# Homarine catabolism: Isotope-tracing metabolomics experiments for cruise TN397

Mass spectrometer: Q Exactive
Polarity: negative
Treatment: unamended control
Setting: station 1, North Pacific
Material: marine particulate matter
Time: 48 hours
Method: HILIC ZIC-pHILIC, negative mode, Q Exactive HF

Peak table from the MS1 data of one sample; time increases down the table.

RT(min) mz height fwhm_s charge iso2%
4.29 209.949 4.3e5 14 - -
4.29 69.008 3.3e5 20 - -
4.29 84.027 1.6e5 4 - -
4.29 202.073 1.5e5 32 - -
4.29 123.019 1.1e5 14 - -
4.29 179.057 1.0e5 12 - -
4.29 115.050 9.0e4 6 - -
4.29 110.024 8.1e4 36 - -
4.30 172.062 3.2e5 20 - -
4.30 119.035 1.0e5 16 - -
4.32 117.020 1.1e5 16 - -
4.32 143.035 8.3e4 9 - -
4.32 211.073 8.0e4 30 - -
4.37 171.138 5.3e4 14 - -
4.38 293.176 7.1e4 35 - -
4.38 61.043 6.4e4 11 - -
4.40 115.050 7.9e4 13 - -
4.40 101.034 6.7e4 16 - -
4.40 311.169 5.2e4 5 - -
4.40 197.083 4.0e4 14 - -
4.41 146.054 9.0e4 29 - -
4.41 205.072 5.4e4 22 - -
4.41 100.003 4.6e4 19 - -
4.43 230.105 5.8e4 6 - -
4.43 248.766 5.7e4 5 - -
4.43 152.082 3.9e4 7 - -
4.44 61.027 9.3e4 16 - -
4.44 77.968 5.0e4 5 - -
4.44 137.054 4.6e4 7 - -
4.47 137.071 5.3e4 8 - -
4.47 66.017 5.3e4 6 - -
4.47 85.003 4.9e4 12 - -
4.49 79.029 1.1e5 33 - -
4.49 203.093 7.9e4 64 - -
4.49 150.030 5.8e4 16 - -
4.49 132.019 5.5e4 12 - -
4.49 227.105 4.0e4 8 - -
4.52 243.100 4.9e4 8 - -
4.52 154.061 4.5e4 8 - -
4.53 144.056 2.4e5 47 - -
4.53 185.082 1.2e5 8 - -
4.53 115.029 1.0e5 7 - -
4.53 93.045 7.6e4 23 - -
4.53 171.138 6.4e4 18 - -
4.53 174.067 5.9e4 15 - -
4.53 164.065 5.8e4 9 - -
4.53 176.093 4.7e4 6 - -
4.53 91.039 4.6e4 19 - -
4.53 134.054 4.5e4 8 - -
4.53 191.057 4.3e4 7 - -
4.53 218.104 3.8e4 12 - -
4.55 93.008 3.4e5 54 - -
4.55 213.089 1.2e5 14 - -
4.55 122.071 1.0e5 12 - -
4.55 188.093 1.0e5 19 - -
4.55 158.072 9.6e4 12 - -
4.55 125.071 8.8e4 29 - -
4.55 228.089 7.1e4 38 - -
4.55 176.082 7.0e4 19 - -
4.55 189.089 5.5e4 7 - -
4.55 93.019 5.1e4 6 - -
4.55 78.966 5.1e4 11 - -
4.55 178.073 4.8e4 8 - -
4.55 129.045 4.8e4 8 - -
4.56 99.008 4.6e4 7 - -
4.56 119.048 4.3e4 7 - -
4.56 151.050 4.1e4 6 - -
4.58 139.050 9.3e4 16 - -
4.58 214.081 8.9e4 20 - -
4.58 237.089 6.8e4 8 - -
4.58 193.073 5.7e4 16 - -
4.58 99.055 5.7e4 5 - -
4.58 147.056 5.5e4 12 - -
4.58 473.283 4.9e4 9 - -
4.61 187.098 3.8e4 12 - -
4.64 200.057 4.3e4 6 - -
4.65 88.039 4.6e4 7 - -
4.65 164.034 4.0e4 17 - -
4.70 80.024 9.5e4 18 - -
4.70 77.968 5.2e4 13 - -
4.70 126.030 5.0e4 25 - -
4.70 178.062 4.5e4 11 - -
4.72 179.057 5.7e4 6 - -
4.72 122.054 5.1e4 10 - -
4.73 164.071 1.9e5 16 - -
4.73 249.178 5.6e4 6 - -
4.73 311.169 4.9e4 6 - -
4.75 213.089 8.4e4 4 - -
4.76 134.046 1.1e5 6 - -
4.76 151.050 4.8e4 6 - -
4.78 174.067 1.1e5 18 - -
4.78 146.046 8.0e4 12 - -
4.78 110.024 6.4e4 8 - -
4.78 176.057 5.7e4 18 - -
4.78 96.044 5.5e4 35 - -
4.78 115.006 5.5e4 7 - -
4.78 116.034 4.0e4 9 - -
4.78 222.970 3.9e4 17 - -
4.79 248.766 7.0e4 20 - -
4.79 105.982 5.8e4 28 - -
4.79 226.938 5.6e4 13 - -
4.79 235.953 5.1e4 13 - -
4.81 147.056 5.4e4 18 - -
4.82 119.035 7.8e4 38 - -
4.82 187.073 7.5e4 27 - -
4.82 164.065 6.2e4 5 - -
4.82 151.039 6.0e4 6 - -
4.82 92.026 5.6e4 5 - -
4.82 137.071 5.0e4 5 - -
4.84 109.051 1.2e5 14 - -
4.84 213.074 9.9e4 30 - -
4.84 82.960 9.3e4 24 - -
4.84 101.034 8.0e4 9 - -
4.84 196.062 7.7e4 31 - -
4.84 93.028 7.5e4 44 - -
4.84 124.059 5.9e4 27 - -
4.84 199.170 5.8e4 33 - -
4.84 107.060 5.1e4 6 - -
4.84 110.071 4.8e4 5 - -
4.84 78.966 4.7e4 8 - -
4.85 213.089 9.2e4 9 - -
4.85 188.057 8.7e4 19 - -
4.85 239.113 4.9e4 41 - -
4.85 170.046 4.5e4 8 - -
4.87 249.098 5.4e4 12 - -
4.88 91.039 5.0e4 34 - -
4.90 61.027 1.1e5 38 - -
4.91 172.121 6.2e4 15 - -
4.91 191.057 5.3e4 17 - -
4.94 76.987 4.0e5 5 - -
4.94 90.027 1.2e5 20 - -
4.94 146.046 9.1e4 4 - -
4.94 128.034 5.8e4 20 - -
4.94 108.045 4.2e4 11 - -
4.96 183.067 1.1e5 16 - -
4.96 213.089 9.3e4 5 - -
4.96 80.011 4.6e4 7 - -
4.96 230.105 4.3e4 6 - -
4.97 117.020 9.2e4 7 - -
4.97 93.045 8.7e4 24 - -
5.00 61.001 3.3e5 6 - -
5.00 238.128 7.3e4 44 - -
5.00 268.946 6.7e4 8 - -
5.00 77.968 5.8e4 34 - -
5.02 214.080 9.2e4 38 - -
5.04 221.154 5.4e4 25 - -
5.08 101.034 6.1e4 11 - -
5.08 78.966 5.0e4 13 - -
5.11 61.017 4.3e5 8 - -
5.11 85.003 5.1e4 5 - -
5.13 226.935 5.1e4 10 - -
5.14 61.115 2.9e5 61 - -
5.14 78.918 5.9e4 48 - -
5.14 129.055 5.6e4 22 - -
5.16 171.138 7.1e4 86 - -
5.16 128.034 6.4e4 32 - -
5.17 146.054 5.6e4 9 - -
5.19 119.024 2.1e5 11 - -
5.19 133.040 1.9e5 6 - -
5.19 108.039 1.7e5 22 - -
5.19 151.062 1.6e5 4 - -
5.19 202.073 1.5e5 6 - -
5.19 112.039 1.1e5 8 - -
5.19 110.071 1.1e5 10 - -
5.19 139.050 9.3e4 24 - -
5.19 228.089 8.9e4 10 - -
5.19 110.024 8.1e4 48 - -
5.19 191.057 8.0e4 14 - -
5.19 117.019 7.9e4 6 - -
5.19 61.003 7.8e4 9 - -
5.19 150.030 7.7e4 5 - -
5.19 154.061 7.7e4 6 - -
5.19 99.055 7.2e4 30 - -
5.19 139.062 7.1e4 12 - -
5.19 126.030 7.1e4 27 - -
5.19 135.038 6.7e4 11 - -
5.19 96.044 6.3e4 10 - -
5.20 101.023 9.2e4 73 - -
5.20 207.066 8.6e4 37 - -
5.20 126.066 6.2e4 17 - -
5.20 227.201 5.7e4 10 - -
5.22 248.766 6.9e4 23 - -
5.22 211.912 5.1e4 12 - -
5.23 95.028 4.5e4 7 - -
5.25 210.078 1.1e5 33 - -
5.25 157.011 5.8e4 16 - -
5.25 108.032 5.2e4 16 - -
5.27 76.987 4.4e5 4 - -
5.27 93.008 3.5e5 23 - -
5.27 69.008 3.4e5 7 - -
5.27 146.071 2.6e5 16 - -
5.27 107.037 2.0e5 15 - -
5.27 119.060 1.9e5 19 - -
5.27 92.032 1.8e5 11 - -
5.27 184.062 1.6e5 5 - -
5.27 146.035 1.6e5 50 - -
5.27 117.020 1.6e5 14 - -
5.27 191.093 1.5e5 9 - -
5.27 158.046 1.4e5 22 - -
5.27 185.083 1.3e5 29 - -
5.27 155.035 1.2e5 6 - -
5.27 196.062 1.1e5 30 - -
5.27 178.062 9.6e4 18 - -
5.27 80.024 8.9e4 17 - -
5.27 147.030 8.5e4 20 - -
5.27 176.057 8.4e4 13 - -
5.27 211.073 7.8e4 12 - -
5.27 119.035 7.2e4 51 - -
5.27 158.035 6.0e4 10 - -
5.27 96.019 5.2e4 16 - -
5.27 239.113 4.5e4 20 - -
5.28 143.035 6.3e4 21 - -
5.28 97.003 4.4e4 22 - -
5.30 61.027 9.0e4 6 - -
5.30 243.100 8.2e4 17 - -
5.30 124.059 6.9e4 33 - -
5.30 164.057 4.1e4 7 - -
5.33 96.044 7.2e4 11 - -
5.33 311.169 3.9e4 10 - -
5.34 61.004 1.2e5 11 - -
5.34 115.050 8.6e4 20 - -
5.34 117.045 8.6e4 17 - -
5.34 74.990 7.7e4 16 - -
5.34 121.059 7.3e4 21 - -
5.34 150.030 5.2e4 7 - -
5.36 239.106 8.0e4 50 - -
5.36 125.071 7.8e4 10 - -
5.36 131.043 6.0e4 29 - -
5.36 192.089 5.9e4 7 - -
5.36 78.918 5.8e4 15 - -
5.36 100.003 5.7e4 12 - -
5.36 132.019 5.6e4 29 - -
5.36 148.070 4.5e4 7 - -
5.36 189.089 4.5e4 9 - -
5.37 79.956 1.3e5 42 - -
5.37 201.089 7.0e4 24 - -
5.39 115.014 8.0e4 10 - -
5.39 78.966 6.8e4 7 - -
5.39 117.055 5.4e4 20 - -
5.39 172.070 4.8e4 10 - -
5.40 61.004 7.0e4 13 - -
5.40 82.960 6.2e4 32 - -
5.40 215.105 5.0e4 9 - -
5.42 61.017 4.1e5 15 - -
5.42 61.036 1.2e5 26 - -
5.43 159.067 4.6e5 33 - -
5.43 96.976 3.4e5 98 - -
5.43 176.082 9.2e4 18 - -
5.43 169.051 8.8e4 38 - -
5.43 134.059 8.2e4 14 - -
5.43 103.029 6.0e4 29 - -
5.43 193.073 5.1e4 15 - -
5.43 217.084 4.6e4 10 - -
5.43 215.068 4.6e4 13 - -
5.45 188.057 1.1e5 21 - -
5.45 115.006 6.0e4 9 - -
5.45 226.933 5.7e4 13 - -
5.45 112.014 4.7e4 4 - -
5.45 268.946 4.3e4 10 - -
5.46 336.328 9.1e4 18 - -
5.46 117.091 7.1e4 62 - -
5.46 248.766 5.4e4 6 - -
5.48 137.940 4.2e5 310 - -
5.50 123.990 4.1e4 11 - -
5.51 228.089 9.5e4 17 - -
5.51 146.054 7.7e4 19 - -
5.51 134.054 5.7e4 16 - -
5.54 213.089 9.6e4 8 - -
5.54 201.089 7.5e4 22 - -
5.54 176.082 7.3e4 4 - -
5.54 157.011 6.0e4 19 - -
5.54 151.050 4.9e4 6 - -
5.56 187.073 7.7e4 35 - -
5.57 123.030 4.0e4 9 - -
5.63 205.159 1.6e5 82 - -
5.63 109.941 7.3e4 74 - -
5.63 116.933 5.7e4 58 - -
5.63 78.918 4.3e4 15 - -
5.66 77.968 6.4e4 56 - -
5.66 227.202 5.4e4 19 - -
5.68 154.086 1.1e5 131 - -
5.68 235.953 5.5e4 18 - -
5.68 137.054 5.2e4 6 - -
5.69 213.073 9.7e4 17 - -
5.69 146.046 7.0e4 14 - -
5.69 140.985 6.8e4 24 - -
5.69 146.054 5.5e4 5 - -
5.69 193.073 4.4e4 7 - -
5.71 213.089 8.7e4 5 - -
5.71 125.071 7.0e4 23 - -
5.71 178.073 6.2e4 13 - -
5.71 96.019 6.0e4 26 - -
5.71 85.003 5.3e4 15 - -
5.71 239.113 4.7e4 51 - -
5.72 149.082 7.3e4 53 - -
5.72 78.966 6.7e4 6 - -
5.72 230.105 6.0e4 13 - -
5.72 61.010 5.5e4 11 - -
5.72 110.071 4.8e4 9 - -
5.74 68.024 7.3e4 43 - -
5.74 115.006 5.7e4 21 - -
5.74 112.059 4.8e4 7 - -
5.75 117.019 1.0e5 16 - -
5.75 158.071 8.4e4 9 - -
5.75 96.044 6.8e4 25 - -
5.75 191.057 6.0e4 7 - -
5.77 96.969 4.6e5 37 - -
5.78 311.169 4.8e4 13 - -
5.81 114.935 9.9e4 37 - -
5.81 213.089 9.8e4 12 - -
5.81 139.937 7.7e4 136 - -
5.81 200.057 7.0e4 5 - -
5.81 211.073 6.3e4 43 - -
5.83 124.039 4.7e4 25 - -
5.83 187.098 3.8e4 5 - -
5.86 80.024 8.1e4 41 - -
5.88 99.055 3.8e4 5 - -
5.89 117.019 6.2e4 8 - -
5.89 136.947 5.4e4 9 - -
5.89 116.034 4.7e4 15 - -
5.94 108.044 5.3e4 7 - -
5.94 473.282 4.5e4 13 - -
5.94 66.017 3.8e4 9 - -
5.95 110.071 5.5e4 7 - -
5.95 132.019 3.9e4 7 - -
5.97 235.953 7.4e4 11 - -
5.97 248.766 5.3e4 6 - -
5.98 119.043 5.2e4 17 - -
6.00 89.013 2.1e5 25 - -
6.00 213.089 1.1e5 22 - -
6.00 228.089 7.7e4 24 - -
6.00 230.105 5.5e4 19 - -
6.00 200.057 5.1e4 7 - -
6.00 80.011 4.3e4 9 - -
6.00 218.104 4.2e4 8 - -
6.01 96.056 3.8e5 66 - -
6.01 143.035 8.6e4 9 - -
6.01 176.082 8.4e4 37 - -
6.01 179.057 8.3e4 33 - -
6.01 196.062 6.3e4 36 - -
6.01 131.043 5.8e4 12 - -
6.01 97.003 5.2e4 14 - -
6.01 172.070 5.1e4 5 - -
6.01 105.982 4.9e4 5 - -
6.03 238.128 6.2e4 69 - -
6.03 112.014 5.5e4 16 - -
6.03 129.055 5.3e4 58 - -
6.03 78.918 4.8e4 18 - -
6.04 61.017 4.3e5 9 - -
6.04 152.038 1.1e5 16 - -
6.04 155.035 5.9e4 11 - -
6.04 149.054 5.9e4 7 - -
6.04 117.091 5.3e4 5 - -
6.06 100.003 5.4e4 38 - -
6.09 117.045 7.3e4 101 - -
6.09 214.038 4.0e4 6 - -
6.10 213.073 8.4e4 5 - -
6.10 178.073 4.3e4 16 - -
6.10 187.081 4.3e4 15 - -
6.12 199.170 7.3e4 32 - -
6.12 93.019 6.7e4 11 - -
6.13 91.039 1.8e5 17 - -
6.13 125.071 5.5e4 17 - -
6.13 221.154 5.2e4 41 - -
6.13 165.041 4.2e4 10 - -
6.13 141.066 4.1e4 6 - -
6.15 104.024 1.7e5 20 - -
6.15 126.066 7.6e4 16 - -
6.15 248.766 6.0e4 10 - -
6.15 123.030 5.5e4 14 - -
6.15 132.019 4.6e4 7 - -
6.16 157.051 4.0e5 39 - -
6.16 76.987 3.7e5 16 - -
6.16 117.020 1.0e5 17 - -
6.16 96.044 6.0e4 13 - -
6.16 159.030 5.5e4 15 - -
6.16 237.089 5.5e4 16 - -
6.18 210.078 1.5e5 7 - -
6.18 187.073 1.0e5 21 - -
6.18 239.140 7.5e4 88 - -
6.18 169.051 7.3e4 47 - -
6.18 68.024 7.2e4 16 - -
6.18 134.054 6.8e4 37 - -
6.18 201.089 6.3e4 9 - -
6.18 227.105 6.0e4 7 - -
6.18 105.982 5.5e4 10 - -
6.18 137.054 5.4e4 6 - -
6.18 164.065 4.9e4 16 - -
6.18 152.082 4.8e4 15 - -
6.18 180.077 4.8e4 7 - -
6.20 96.976 3.9e5 48 - -
6.21 214.081 9.6e4 11 - -
6.21 176.057 6.8e4 14 - -
6.21 218.104 4.4e4 9 - -
6.23 237.124 4.0e5 290 - -
6.23 336.328 7.0e4 44 - -
6.23 99.055 6.3e4 15 - -
6.23 78.966 6.2e4 31 - -
6.23 157.011 6.0e4 28 - -
6.23 132.039 4.2e4 9 - -
